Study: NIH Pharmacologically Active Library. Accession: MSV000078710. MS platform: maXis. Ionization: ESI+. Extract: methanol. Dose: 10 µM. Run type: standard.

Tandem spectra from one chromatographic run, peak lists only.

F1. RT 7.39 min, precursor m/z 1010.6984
-----
115.020 | 63
143.019 | 65
258.149 | 56
325.136 | 56
329.213 | 98
391.307 | 69
404.704 | 76
405.798 | 58
441.309 | 65
463.422 | 59
470.234 | 56
496.292 | 444
496.385 | 63
497.301 | 284
498.311 | 74
537.392 | 999
538.392 | 369
539.389 | 135
-----

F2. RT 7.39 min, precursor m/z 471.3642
-----
163.146 | 999
186.092 | 666
186.141 | 686
215.176 | 901
250.062 | 999
251.064 | 803
268.129 | 940
304.243 | 882
306.107 | 549
306.132 | 686
317.203 | 646
327.178 | 744
362.187 | 686
383.261 | 999
397.397 | 549
415.202 | 607
469.310 | 529
469.371 | 725
-----

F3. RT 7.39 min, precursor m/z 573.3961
-----
143.018 | 367
155.035 | 179
168.932 | 204
172.110 | 159
240.964 | 224
260.197 | 151
275.304 | 220
282.193 | 167
384.412 | 171
409.138 | 334
521.006 | 167
527.486 | 196
533.832 | 179
545.414 | 171
566.115 | 171
569.706 | 155
571.383 | 216
573.394 | 999
-----

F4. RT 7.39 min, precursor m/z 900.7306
-----
95.086 | 532
97.104 | 490
111.078 | 426
121.109 | 316
131.087 | 367
133.103 | 335
147.109 | 330
156.137 | 385
163.150 | 939
164.146 | 431
173.135 | 371
175.148 | 724
181.158 | 619
182.163 | 312
193.157 | 353
208.173 | 339
228.195 | 999
537.391 | 376
-----

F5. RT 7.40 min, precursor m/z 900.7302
-----
95.085 | 559
107.086 | 428
108.088 | 417
109.099 | 662
111.080 | 497
121.104 | 537
131.085 | 514
137.093 | 491
143.015 | 999
151.114 | 508
163.147 | 674
175.147 | 405
199.184 | 474
211.165 | 993
227.161 | 468
228.192 | 605
329.213 | 571
538.411 | 428
-----

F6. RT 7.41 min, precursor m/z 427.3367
-----
102.950 | 197
161.131 | 239
175.031 | 282
258.088 | 213
286.078 | 213
294.115 | 144
296.126 | 175
301.044 | 138
338.323 | 271
339.896 | 80
381.066 | 117
392.354 | 202
408.295 | 58
410.296 | 260
424.340 | 181
424.377 | 165
425.386 | 154
427.335 | 999
-----

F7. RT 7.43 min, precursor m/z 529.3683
-----
104.999 | 808
106.010 | 191
111.118 | 174
115.020 | 158
116.022 | 164
133.028 | 148
134.062 | 155
143.016 | 956
144.024 | 168
153.164 | 155
161.022 | 161
196.215 | 207
205.116 | 243
331.189 | 158
342.267 | 197
496.890 | 164
515.403 | 151
529.372 | 999
-----

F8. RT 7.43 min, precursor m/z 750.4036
-----
203.102 | 146
233.221 | 125
235.143 | 130
236.132 | 133
351.068 | 149
487.173 | 207
493.320 | 138
538.393 | 130
631.450 | 135
653.316 | 178
693.345 | 186
694.333 | 138
694.422 | 157
695.355 | 189
709.373 | 999
710.381 | 664
711.373 | 914
712.386 | 154
-----

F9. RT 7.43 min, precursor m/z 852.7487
-----
105.002 | 158
115.014 | 179
119.014 | 152
139.970 | 155
143.015 | 999
144.023 | 422
159.071 | 191
161.021 | 228
268.265 | 176
322.332 | 149
329.209 | 188
337.259 | 155
338.337 | 231
339.286 | 228
489.565 | 152
537.395 | 550
538.388 | 237
666.095 | 146
-----

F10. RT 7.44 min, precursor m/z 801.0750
-----
216.981 | 241
234.990 | 241
252.963 | 241
273.049 | 244
329.098 | 244
403.145 | 256
459.277 | 525
509.155 | 276
511.145 | 221
537.394 | 264
538.393 | 230
543.372 | 999
543.873 | 539
544.375 | 859
544.876 | 497
545.367 | 247
677.324 | 321
749.369 | 485
-----

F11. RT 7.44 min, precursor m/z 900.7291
-----
95.087 | 229
147.112 | 224
166.172 | 251
175.151 | 287
193.157 | 287
209.146 | 224
259.180 | 287
366.361 | 215
380.942 | 251
383.216 | 354
383.318 | 327
384.239 | 461
537.091 | 260
537.391 | 999
538.391 | 439
539.394 | 287
569.420 | 220
569.530 | 229
-----

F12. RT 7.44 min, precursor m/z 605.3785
-----
97.102 | 221
156.944 | 174
164.149 | 212
186.122 | 160
194.179 | 217
343.133 | 212
362.103 | 179
362.686 | 170
391.192 | 174
475.266 | 203
537.386 | 999
538.396 | 457
539.394 | 198
547.312 | 288
557.411 | 259
581.366 | 179
589.355 | 184
603.397 | 358
-----

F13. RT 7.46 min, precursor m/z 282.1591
-----
105.070 | 825
106.052 | 299
107.051 | 568
119.087 | 352
120.055 | 746
121.068 | 381
123.083 | 447
128.062 | 500
154.066 | 588
180.079 | 381
181.083 | 302
182.086 | 296
183.067 | 549
185.120 | 345
196.076 | 348
196.115 | 319
197.085 | 453
226.095 | 999
-----

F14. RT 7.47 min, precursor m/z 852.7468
-----
115.026 | 165
143.016 | 999
144.012 | 215
145.010 | 240
161.029 | 156
163.146 | 246
177.160 | 156
310.328 | 174
329.215 | 333
338.337 | 171
339.300 | 174
340.340 | 165
380.690 | 230
409.168 | 162
515.419 | 184
537.282 | 159
537.394 | 529
538.393 | 165
-----

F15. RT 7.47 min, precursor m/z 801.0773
-----
180.947 | 510
218.977 | 348
220.989 | 365
233.011 | 498
329.109 | 431
331.119 | 361
460.770 | 357
509.156 | 506
537.391 | 564
538.397 | 394
543.373 | 547
543.876 | 518
544.369 | 999
544.874 | 498
678.342 | 386
679.314 | 410
749.360 | 792
751.373 | 584
-----

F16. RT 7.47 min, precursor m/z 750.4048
-----
117.092 | 230
192.972 | 129
333.069 | 172
376.685 | 108
387.219 | 161
448.138 | 108
481.326 | 124
521.212 | 131
653.317 | 225
654.321 | 108
693.349 | 184
694.345 | 142
695.372 | 250
709.376 | 999
710.382 | 909
711.382 | 811
712.382 | 377
713.383 | 129
-----

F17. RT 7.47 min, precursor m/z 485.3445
-----
68.921 | 152
143.053 | 253
177.163 | 190
227.127 | 148
232.095 | 152
232.799 | 228
239.109 | 177
243.214 | 228
261.142 | 177
261.238 | 143
263.146 | 215
286.236 | 169
298.112 | 148
439.337 | 164
482.252 | 207
482.418 | 190
483.358 | 211
485.342 | 999
-----

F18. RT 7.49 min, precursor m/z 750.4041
-----
117.089 | 70
271.103 | 72
277.173 | 75
351.079 | 87
537.386 | 98
538.378 | 107
538.542 | 77
540.452 | 80
545.535 | 71
579.233 | 75
653.326 | 118
693.342 | 253
695.341 | 172
696.341 | 74
709.379 | 999
710.384 | 313
711.377 | 236
712.381 | 118
-----

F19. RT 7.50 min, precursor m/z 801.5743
-----
202.963 | 285
222.994 | 372
233.019 | 291
236.949 | 363
329.112 | 366
331.123 | 276
332.101 | 288
509.144 | 272
509.153 | 448
537.392 | 687
538.378 | 336
543.374 | 999
543.866 | 505
544.369 | 563
544.869 | 548
749.360 | 645
750.366 | 430
751.359 | 512
-----

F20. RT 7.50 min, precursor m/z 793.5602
-----
107.970 | 207
143.019 | 342
234.993 | 203
263.214 | 279
283.250 | 225
366.697 | 230
386.194 | 207
387.184 | 207
433.127 | 230
449.280 | 203
450.279 | 351
450.758 | 211
471.300 | 225
534.881 | 243
538.399 | 239
731.379 | 301
791.508 | 220
793.565 | 999
-----

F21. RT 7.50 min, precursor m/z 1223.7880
-----
200.056 | 95
240.959 | 191
409.146 | 217
411.144 | 159
510.164 | 103
537.390 | 443
538.391 | 232
539.394 | 83
577.333 | 999
578.339 | 451
579.330 | 533
580.333 | 209
581.332 | 144
709.378 | 217
710.391 | 198
711.376 | 221
711.384 | 132
712.369 | 149
-----

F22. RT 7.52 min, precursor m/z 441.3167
-----
129.056 | 216
157.074 | 180
162.937 | 255
191.185 | 185
260.242 | 180
290.010 | 154
327.099 | 128
353.167 | 141
357.181 | 132
375.218 | 92
399.209 | 141
400.216 | 158
422.313 | 194
424.180 | 97
438.457 | 185
439.312 | 185
439.400 | 154
441.314 | 999
-----

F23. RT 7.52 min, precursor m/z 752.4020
-----
321.254 | 150
351.076 | 85
387.210 | 85
487.187 | 142
537.411 | 116
538.385 | 160
655.315 | 85
693.342 | 159
693.357 | 87
694.354 | 188
695.349 | 159
709.382 | 999
710.382 | 502
711.375 | 521
712.377 | 229
713.371 | 119
749.531 | 439
750.532 | 471
-----

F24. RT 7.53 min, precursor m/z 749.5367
-----
251.088 | 111
260.072 | 84
326.821 | 78
331.150 | 110
387.183 | 113
423.258 | 82
447.169 | 110
653.321 | 137
693.343 | 239
694.344 | 115
695.348 | 122
696.353 | 198
709.379 | 999
710.384 | 434
711.375 | 302
711.569 | 80
712.385 | 161
749.532 | 267
-----

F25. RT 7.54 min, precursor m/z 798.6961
-----
115.024 | 110
143.016 | 999
144.020 | 165
161.024 | 178
180.946 | 202
219.001 | 102
233.010 | 144
284.295 | 440
285.300 | 159
329.214 | 145
330.220 | 122
331.099 | 103
459.274 | 102
543.369 | 176
543.869 | 155
544.870 | 126
749.355 | 209
751.360 | 159
-----

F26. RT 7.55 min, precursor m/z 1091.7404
-----
95.992 | 44
99.000 | 44
179.033 | 45
240.959 | 223
241.961 | 53
242.958 | 137
379.922 | 46
408.762 | 54
409.145 | 268
410.143 | 80
411.140 | 194
412.144 | 59
537.409 | 67
577.223 | 52
577.333 | 999
578.335 | 334
579.331 | 629
580.335 | 229
-----

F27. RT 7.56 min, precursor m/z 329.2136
-----
50.971 | 318
88.914 | 341
108.928 | 335
116.934 | 306
118.977 | 399
134.942 | 970
146.940 | 410
162.937 | 999
164.928 | 445
168.991 | 300
170.974 | 312
180.947 | 370
184.942 | 653
202.969 | 433
205.955 | 312
217.001 | 502
224.991 | 410
323.068 | 358
-----

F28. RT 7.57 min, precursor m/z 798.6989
-----
115.021 | 281
143.015 | 876
234.963 | 278
284.293 | 999
285.294 | 264
329.109 | 271
329.211 | 687
331.114 | 264
459.278 | 350
459.784 | 309
460.289 | 364
543.375 | 474
543.869 | 505
544.376 | 419
677.335 | 288
749.356 | 848
751.346 | 288
752.355 | 268
-----

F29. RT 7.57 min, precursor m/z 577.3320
-----
109.096 | 252
160.114 | 242
168.937 | 403
170.937 | 414
186.946 | 349
196.896 | 301
240.959 | 999
242.958 | 849
243.957 | 247
263.123 | 252
264.271 | 279
354.013 | 236
409.143 | 666
411.141 | 242
425.407 | 242
535.341 | 263
575.388 | 247
577.327 | 424
-----

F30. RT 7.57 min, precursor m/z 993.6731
-----
143.016 | 51
363.168 | 102
364.172 | 31
419.226 | 37
479.265 | 595
480.270 | 222
481.273 | 50
537.391 | 999
538.400 | 284
539.396 | 57
540.397 | 36
-----

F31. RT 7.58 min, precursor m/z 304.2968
-----
71.991 | 265
91.071 | 359
134.939 | 215
154.961 | 276
174.087 | 237
174.127 | 260
180.947 | 486
202.117 | 221
212.233 | 331
226.989 | 315
230.149 | 281
240.169 | 298
270.052 | 221
271.191 | 210
272.202 | 397
286.219 | 453
287.235 | 304
302.246 | 999
-----

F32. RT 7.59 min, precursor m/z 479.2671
-----
97.096 | 70
107.082 | 74
109.104 | 84
150.059 | 97
163.156 | 79
169.887 | 62
171.135 | 67
187.147 | 67
251.045 | 92
253.064 | 68
292.105 | 72
308.116 | 85
309.154 | 63
390.165 | 74
425.928 | 63
466.142 | 80
476.314 | 72
479.267 | 999
-----

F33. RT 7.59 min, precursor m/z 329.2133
-----
102.918 | 419
134.944 | 740
142.822 | 446
143.847 | 446
145.929 | 428
146.940 | 455
148.920 | 446
162.937 | 999
162.980 | 437
164.933 | 669
164.957 | 455
180.949 | 945
188.921 | 455
190.946 | 455
194.917 | 446
236.980 | 473
271.021 | 437
302.174 | 428
-----

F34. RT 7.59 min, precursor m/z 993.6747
-----
143.016 | 82
161.022 | 84
296.218 | 55
307.106 | 56
308.104 | 71
309.113 | 73
331.208 | 70
363.174 | 241
364.177 | 121
419.225 | 227
420.234 | 55
475.295 | 73
476.297 | 66
479.267 | 407
480.267 | 177
537.393 | 999
538.396 | 301
539.396 | 90
-----

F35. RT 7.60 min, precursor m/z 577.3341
-----
108.088 | 239
121.097 | 206
122.096 | 190
147.948 | 239
168.939 | 268
176.123 | 248
188.952 | 210
199.139 | 231
227.199 | 202
239.872 | 223
240.958 | 999
242.959 | 726
259.141 | 215
300.257 | 194
340.318 | 210
409.149 | 405
531.833 | 202
551.249 | 202
-----

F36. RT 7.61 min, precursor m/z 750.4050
-----
334.086 | 68
385.880 | 68
387.202 | 96
487.164 | 69
487.195 | 92
519.353 | 67
537.394 | 123
538.413 | 86
654.318 | 102
686.452 | 60
693.340 | 236
694.340 | 113
695.349 | 65
709.380 | 999
709.855 | 59
710.376 | 541
711.378 | 774
712.383 | 118
-----

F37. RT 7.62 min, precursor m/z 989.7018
-----
63.003 | 53
143.016 | 241
161.024 | 132
251.048 | 60
252.046 | 92
307.107 | 351
308.109 | 92
329.213 | 210
330.215 | 66
363.170 | 999
364.175 | 263
419.232 | 602
420.237 | 71
421.237 | 93
475.294 | 264
476.309 | 63
516.436 | 49
537.393 | 59
-----

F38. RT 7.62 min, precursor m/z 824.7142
-----
63.006 | 382
89.004 | 382
94.928 | 445
121.105 | 414
126.062 | 375
143.015 | 999
144.029 | 421
145.016 | 359
161.024 | 406
242.069 | 507
275.270 | 773
310.291 | 578
329.212 | 663
385.325 | 437
519.276 | 453
537.391 | 382
656.407 | 468
815.584 | 445
-----

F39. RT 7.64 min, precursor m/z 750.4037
-----
70.004 | 58
251.083 | 82
331.143 | 81
447.123 | 73
489.164 | 58
637.264 | 83
653.305 | 99
655.291 | 63
693.352 | 259
694.350 | 59
695.339 | 84
696.362 | 120
709.379 | 999
710.384 | 493
711.375 | 447
712.382 | 262
713.373 | 110
713.382 | 58
-----

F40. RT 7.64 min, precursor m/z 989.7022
-----
89.009 | 68
93.876 | 42
143.015 | 294
161.027 | 101
211.950 | 40
251.047 | 54
307.107 | 379
308.106 | 90
329.214 | 110
331.161 | 43
363.171 | 999
364.173 | 210
419.234 | 416
419.296 | 41
420.234 | 93
475.291 | 251
476.297 | 73
515.416 | 45
-----

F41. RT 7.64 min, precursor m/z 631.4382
-----
108.919 | 166
118.089 | 171
158.151 | 179
167.177 | 166
173.078 | 229
180.939 | 200
259.007 | 171
267.168 | 204
285.012 | 221
296.222 | 175
311.125 | 171
355.077 | 196
423.176 | 225
423.271 | 171
519.240 | 179
532.219 | 187
591.416 | 183
631.436 | 999
-----

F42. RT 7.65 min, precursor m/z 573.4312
-----
106.076 | 197
143.017 | 177
147.129 | 236
175.055 | 181
240.916 | 177
240.956 | 268
263.272 | 201
312.305 | 177
330.119 | 185
342.212 | 201
375.176 | 173
477.073 | 169
499.988 | 189
537.222 | 169
556.280 | 189
570.400 | 189
571.042 | 260
573.430 | 999
-----

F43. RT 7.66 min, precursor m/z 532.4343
-----
87.114 | 120
97.875 | 120
105.000 | 603
111.116 | 140
115.022 | 367
115.955 | 136
143.015 | 999
161.027 | 145
177.017 | 128
198.968 | 114
251.039 | 105
251.070 | 116
261.180 | 103
262.801 | 99
345.227 | 103
529.403 | 268
530.406 | 180
530.494 | 130
-----

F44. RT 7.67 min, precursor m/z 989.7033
-----
143.016 | 390
182.894 | 89
221.191 | 101
251.045 | 183
307.108 | 408
329.207 | 104
363.170 | 999
364.112 | 96
364.173 | 201
419.236 | 436
420.240 | 283
471.092 | 107
473.096 | 131
474.100 | 126
475.074 | 92
475.292 | 194
476.295 | 96
515.418 | 158
-----

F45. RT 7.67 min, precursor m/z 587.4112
-----
119.088 | 121
156.194 | 137
161.025 | 127
162.942 | 124
191.105 | 108
199.137 | 108
230.143 | 143
283.267 | 162
378.158 | 108
381.292 | 124
435.017 | 129
519.266 | 105
520.292 | 180
551.151 | 108
568.443 | 105
583.898 | 124
585.260 | 110
587.412 | 999
-----

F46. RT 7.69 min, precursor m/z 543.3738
-----
121.101 | 258
162.931 | 999
162.952 | 276
180.942 | 461
190.962 | 334
204.963 | 253
216.992 | 375
222.990 | 398
230.998 | 366
235.004 | 361
236.977 | 393
247.027 | 339
306.197 | 271
329.111 | 380
331.104 | 384
509.148 | 303
540.388 | 321
541.390 | 285
-----

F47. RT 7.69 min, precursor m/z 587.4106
-----
120.089 | 226
122.102 | 179
131.122 | 250
148.125 | 231
157.101 | 269
182.969 | 283
252.128 | 245
379.254 | 155
415.266 | 193
433.262 | 170
441.241 | 236
541.316 | 179
541.423 | 179
555.734 | 254
584.479 | 184
585.466 | 174
585.572 | 179
587.409 | 999
-----

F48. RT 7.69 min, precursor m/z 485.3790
-----
95.093 | 146
107.089 | 161
177.110 | 149
186.097 | 140
205.192 | 140
206.993 | 131
217.186 | 110
221.985 | 149
230.109 | 125
233.169 | 110
304.128 | 235
315.298 | 134
329.247 | 122
347.245 | 110
447.442 | 122
483.340 | 119
483.476 | 131
485.383 | 999
-----

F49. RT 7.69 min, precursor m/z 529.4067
-----
80.021 | 323
105.002 | 707
106.994 | 466
115.025 | 471
122.095 | 251
133.027 | 225
143.018 | 999
144.028 | 241
146.092 | 220
167.128 | 261
168.050 | 215
174.095 | 220
205.160 | 251
215.182 | 256
291.173 | 246
291.207 | 271
527.390 | 230
529.399 | 502
-----

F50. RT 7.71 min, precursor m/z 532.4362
-----
104.998 | 573
107.058 | 213
115.019 | 323
142.071 | 184
143.016 | 999
144.019 | 188
149.059 | 225
150.132 | 176
158.965 | 201
159.113 | 258
161.027 | 315
163.021 | 213
177.099 | 176
347.248 | 201
363.805 | 180
365.412 | 209
508.819 | 225
529.409 | 254
-----

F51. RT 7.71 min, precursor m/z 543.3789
-----
134.935 | 133
164.932 | 126
175.149 | 106
186.969 | 87
202.966 | 135
204.978 | 129
221.004 | 136
224.978 | 87
234.985 | 182
236.952 | 158
252.032 | 89
252.961 | 89
301.071 | 85
330.115 | 106
331.120 | 184
434.236 | 85
540.395 | 165
543.381 | 999
-----

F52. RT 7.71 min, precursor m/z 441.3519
-----
124.009 | 226
173.135 | 127
177.785 | 281
199.997 | 166
215.158 | 182
222.172 | 204
249.112 | 281
313.280 | 193
314.175 | 188
338.257 | 353
392.306 | 204
396.338 | 254
400.194 | 160
411.494 | 149
425.319 | 188
433.867 | 138
437.998 | 243
441.349 | 999
-----

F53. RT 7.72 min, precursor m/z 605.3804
-----
158.957 | 158
161.141 | 256
175.128 | 171
180.947 | 171
188.155 | 209
267.154 | 179
322.781 | 239
329.099 | 171
393.249 | 188
395.237 | 149
401.159 | 184
407.000 | 175
515.368 | 171
537.383 | 999
538.392 | 611
539.419 | 175
545.385 | 243
603.408 | 632
-----

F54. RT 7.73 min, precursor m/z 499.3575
-----
104.078 | 100
161.075 | 90
165.910 | 88
175.150 | 98
184.888 | 93
231.134 | 100
237.149 | 103
237.299 | 103
251.042 | 112
358.770 | 117
373.170 | 110
385.157 | 98
387.195 | 115
421.221 | 95
442.221 | 98
453.356 | 120
497.266 | 181
499.358 | 999
-----

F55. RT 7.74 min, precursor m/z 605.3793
-----
225.047 | 148
232.956 | 145
250.128 | 127
265.940 | 103
276.719 | 133
289.335 | 118
329.207 | 118
341.181 | 151
358.303 | 136
369.201 | 109
392.200 | 115
403.147 | 106
487.326 | 106
537.388 | 999
538.393 | 284
596.426 | 115
601.726 | 127
603.406 | 204
-----

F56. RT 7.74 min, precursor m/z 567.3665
-----
108.082 | 296
158.970 | 358
198.127 | 310
219.176 | 434
277.169 | 269
283.270 | 338
310.303 | 296
363.265 | 324
365.227 | 262
369.209 | 338
455.456 | 282
492.326 | 317
498.324 | 262
503.335 | 324
564.376 | 386
565.379 | 413
565.831 | 282
567.363 | 999
-----

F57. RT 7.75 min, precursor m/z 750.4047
-----
333.069 | 42
387.201 | 31
447.155 | 35
487.182 | 57
521.222 | 31
653.316 | 46
655.308 | 39
693.351 | 211
694.353 | 109
695.347 | 127
696.351 | 68
709.379 | 999
710.382 | 567
711.379 | 556
712.382 | 139
713.393 | 35
-----

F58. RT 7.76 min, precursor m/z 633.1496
-----
160.921 | 225
181.100 | 240
184.890 | 250
217.116 | 245
225.053 | 250
248.133 | 264
287.015 | 225
299.058 | 230
343.037 | 284
356.163 | 260
368.143 | 235
375.084 | 353
516.324 | 333
568.429 | 225
630.084 | 230
630.568 | 230
631.421 | 392
633.152 | 999
-----

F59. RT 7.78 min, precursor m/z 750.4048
-----
333.059 | 37
387.205 | 34
487.183 | 38
653.319 | 57
654.328 | 32
655.313 | 51
693.347 | 234
694.358 | 72
695.349 | 126
709.377 | 999
710.381 | 503
711.378 | 481
712.383 | 165
713.387 | 69
-----

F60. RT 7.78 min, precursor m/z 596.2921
-----
100.027 | 131
158.960 | 123
174.958 | 113
205.119 | 113
244.084 | 123
409.261 | 152
418.400 | 136
441.217 | 115
497.275 | 385
505.338 | 110
537.368 | 168
538.384 | 118
538.410 | 121
553.322 | 118
574.348 | 126
592.879 | 118
594.066 | 176
596.291 | 999
-----

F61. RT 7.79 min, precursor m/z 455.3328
-----
115.970 | 141
123.118 | 125
139.999 | 115
161.991 | 109
184.891 | 125
195.077 | 146
253.891 | 99
273.135 | 104
277.160 | 104
282.019 | 99
347.253 | 93
378.336 | 136
387.230 | 107
411.257 | 115
449.415 | 96
453.293 | 99
453.323 | 168
455.330 | 999
-----

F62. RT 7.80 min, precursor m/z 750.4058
-----
333.069 | 40
387.211 | 40
506.171 | 31
631.433 | 40
653.313 | 38
654.327 | 39
677.319 | 31
693.347 | 128
694.351 | 136
695.347 | 53
696.358 | 39
709.379 | 999
710.383 | 473
711.379 | 540
712.383 | 152
713.387 | 41
-----

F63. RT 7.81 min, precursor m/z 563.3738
-----
85.944 | 216
115.025 | 281
151.080 | 205
164.126 | 227
184.888 | 205
263.954 | 221
297.178 | 248
309.050 | 232
368.211 | 227
372.375 | 205
387.661 | 227
395.163 | 221
417.256 | 227
431.165 | 243
460.329 | 227
561.387 | 524
561.866 | 232
563.379 | 999
-----

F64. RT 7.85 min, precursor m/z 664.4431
-----
86.884 | 194
251.067 | 194
325.984 | 176
328.099 | 208
356.099 | 176
383.139 | 384
433.359 | 176
439.201 | 190
493.317 | 226
495.264 | 431
496.272 | 270
551.326 | 507
607.389 | 208
619.422 | 194
638.736 | 169
657.402 | 169
661.455 | 212
664.437 | 999
-----

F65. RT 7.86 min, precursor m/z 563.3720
-----
118.067 | 143
201.096 | 140
308.903 | 129
342.065 | 150
362.183 | 157
388.250 | 168
432.278 | 168
449.251 | 147
449.280 | 133
459.296 | 157
475.276 | 157
488.338 | 143
499.703 | 147
502.336 | 140
503.333 | 147
526.500 | 150
561.395 | 391
563.373 | 999
-----

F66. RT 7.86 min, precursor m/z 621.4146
-----
151.159 | 169
168.943 | 169
224.952 | 200
240.958 | 355
242.958 | 462
340.363 | 193
409.144 | 382
411.142 | 238
552.409 | 179
577.337 | 486
578.338 | 313
579.334 | 351
580.334 | 176
582.485 | 200
618.438 | 210
619.397 | 338
619.408 | 258
621.421 | 999
-----

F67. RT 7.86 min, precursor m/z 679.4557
-----
116.073 | 326
184.880 | 562
240.913 | 340
383.134 | 402
439.202 | 527
495.259 | 999
496.269 | 444
537.388 | 347
538.391 | 520
551.323 | 812
552.339 | 458
553.339 | 458
607.397 | 846
608.395 | 437
677.441 | 645
677.544 | 347
677.948 | 361
679.454 | 784
-----

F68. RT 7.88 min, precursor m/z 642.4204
-----
185.983 | 173
202.980 | 230
226.905 | 184
283.260 | 165
284.818 | 200
288.216 | 238
305.797 | 177
307.184 | 192
312.302 | 177
359.060 | 184
373.201 | 196
379.212 | 196
464.257 | 165
537.389 | 230
613.156 | 200
635.390 | 200
640.447 | 181
642.419 | 999
-----

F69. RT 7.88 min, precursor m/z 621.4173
-----
133.082 | 111
144.083 | 111
168.939 | 109
240.959 | 136
242.959 | 161
409.145 | 291
411.146 | 126
537.445 | 107
538.404 | 99
539.404 | 138
577.335 | 130
579.330 | 283
581.341 | 136
618.419 | 140
619.388 | 145
619.406 | 128
619.423 | 157
621.409 | 999
-----

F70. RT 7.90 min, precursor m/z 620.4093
-----
121.849 | 123
144.075 | 142
168.945 | 100
177.104 | 104
186.953 | 110
187.948 | 100
240.955 | 163
242.957 | 195
361.160 | 112
409.143 | 202
508.771 | 106
535.304 | 104
577.327 | 151
578.311 | 102
617.310 | 102
617.416 | 170
617.450 | 110
620.404 | 999
-----

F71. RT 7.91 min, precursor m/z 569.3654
-----
133.086 | 223
135.080 | 276
162.808 | 276
173.122 | 206
275.178 | 267
305.122 | 259
312.291 | 206
314.783 | 202
369.206 | 302
370.212 | 180
384.048 | 197
452.276 | 188
533.845 | 215
549.390 | 206
550.884 | 197
566.972 | 219
567.365 | 329
569.363 | 999
-----

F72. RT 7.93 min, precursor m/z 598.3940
-----
104.976 | 67
125.997 | 71
184.891 | 72
250.220 | 64
289.109 | 72
298.880 | 59
310.995 | 62
318.204 | 68
324.968 | 59
325.129 | 74
344.189 | 72
412.214 | 61
554.882 | 65
595.398 | 65
596.403 | 87
596.493 | 62
596.553 | 65
598.393 | 999
-----

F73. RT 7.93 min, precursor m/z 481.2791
-----
106.064 | 172
126.982 | 180
128.959 | 146
150.065 | 183
159.114 | 202
171.120 | 247
181.023 | 150
181.961 | 135
249.135 | 150
271.241 | 153
306.215 | 138
336.168 | 213
367.208 | 303
427.318 | 225
469.574 | 127
478.540 | 153
479.246 | 138
481.285 | 999
-----

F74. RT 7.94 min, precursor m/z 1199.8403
-----
147.951 | 150
158.963 | 186
184.889 | 138
199.095 | 174
297.824 | 190
329.233 | 174
349.125 | 154
349.858 | 174
352.902 | 249
402.964 | 166
439.025 | 158
452.154 | 154
456.839 | 182
464.945 | 158
537.397 | 999
538.397 | 490
685.425 | 403
686.435 | 324
-----
